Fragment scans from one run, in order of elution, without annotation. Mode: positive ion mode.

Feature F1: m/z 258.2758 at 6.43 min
**Vs (50-100%)** 258.279
**M (4-15%)** 128.048	131.998	132.994	133.070	149.130	150.140	184.099	188.002	188.232	189.164	191.057	197.100	211.047	215.085	224.102	224.185	226.135	240.261	241.137	256.263	256.299

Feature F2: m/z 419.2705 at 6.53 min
**Vs (50-100%)** 419.275
**M (4-15%)** 107.088	119.092	155.065	171.060	175.107	207.879
**W (0-4%)** 64.984	75.079	136.120	149.133	153.122	189.095	275.201	291.195	293.133	293.185	333.162	371.209	379.230	381.174	417.138

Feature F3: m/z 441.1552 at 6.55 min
**Vs (50-100%)** 361.235
**S (15-50%)** 249.146	362.238	441.160
**M (4-15%)** 363.245
**W (0-4%)** 250.149	279.157	343.223	359.218

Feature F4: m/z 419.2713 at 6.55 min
**Vs (50-100%)** 419.276
**M (4-15%)** 96.055	111.116	131.082	133.107	227.055	245.193	249.078	252.722	255.167	273.190	275.196	276.204	286.110	293.059	293.132	322.812	325.029	329.153	333.154	343.125	353.187

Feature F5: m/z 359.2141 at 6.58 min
**Vs (50-100%)** 116.055	158.971	188.912	229.079	277.065	279.159	279.193	288.917	305.186	316.200	321.383	322.862	325.115	357.203
**S (15-50%)** 175.079	219.252	242.115	259.194	275.204	332.283	334.158	357.268

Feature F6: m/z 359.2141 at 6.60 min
**Vs (50-100%)** 359.218
**W (0-4%)** 136.973	148.032	151.003	210.031	215.874	220.932	242.983	255.171	265.911	276.204	281.892	282.928	284.793	290.188	300.146	305.242	311.181	336.917	341.208	342.275	357.200

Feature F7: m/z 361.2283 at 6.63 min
**Vs (50-100%)** 361.234
**S (15-50%)** 359.217
**M (4-15%)** 109.061	119.082	130.076	221.039	226.947	262.912	263.086	280.981	282.243	299.189	320.051	332.139	334.726	339.164	341.208	346.681	359.269

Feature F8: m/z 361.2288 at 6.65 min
**Vs (50-100%)** 359.220	361.234
**M (4-15%)** 144.978	163.093	188.087	195.064	226.954	236.131	263.089	268.158	275.121	275.203	281.895	296.017	297.069	315.185	324.194	328.320	329.128	338.377	341.205	351.295

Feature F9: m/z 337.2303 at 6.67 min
**Vs (50-100%)** 225.149	291.193	319.226
**S (15-50%)** 133.103	167.988	177.095	177.122	185.111	189.088	195.138	198.158	199.141	221.151	235.128	263.203	273.190	274.936	275.203	296.205	303.225	321.230	335.128

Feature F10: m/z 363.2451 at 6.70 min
**Vs (50-100%)** 363.250
**S (15-50%)** 361.233
**M (4-15%)** 359.220
**W (0-4%)** 93.072	109.103	119.030	164.149	202.969	215.170	226.951	241.018	251.159	256.932	263.160	286.309	321.151	323.206	329.251	341.204	360.221	361.153	361.187

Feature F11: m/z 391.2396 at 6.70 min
**Vs (50-100%)** 391.244
**S (15-50%)** 389.175
**M (4-15%)** 147.031	149.101	312.168	345.060	345.181	346.189	348.793	351.183	376.797	382.038	388.977
**W (0-4%)** 135.077	149.024	231.006	253.926	302.229	369.230

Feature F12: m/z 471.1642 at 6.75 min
**Vs (50-100%)** 391.246
**S (15-50%)** 141.070	172.121	251.989	373.087	392.246	393.187	402.151	406.212	468.810
**M (4-15%)** 90.978	107.051	208.980	284.121	303.247	319.158	371.294	394.925	421.150	428.286	467.539	469.254

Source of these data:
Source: Cyanobacteria
Instrument: maXis
Study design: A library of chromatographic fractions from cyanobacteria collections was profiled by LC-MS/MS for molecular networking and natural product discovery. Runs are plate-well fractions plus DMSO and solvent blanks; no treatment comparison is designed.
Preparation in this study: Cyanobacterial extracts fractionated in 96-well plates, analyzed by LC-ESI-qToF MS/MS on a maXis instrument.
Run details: method: LC-ESI-qToF MS/MS, maXis
Project: Cyanobacteria
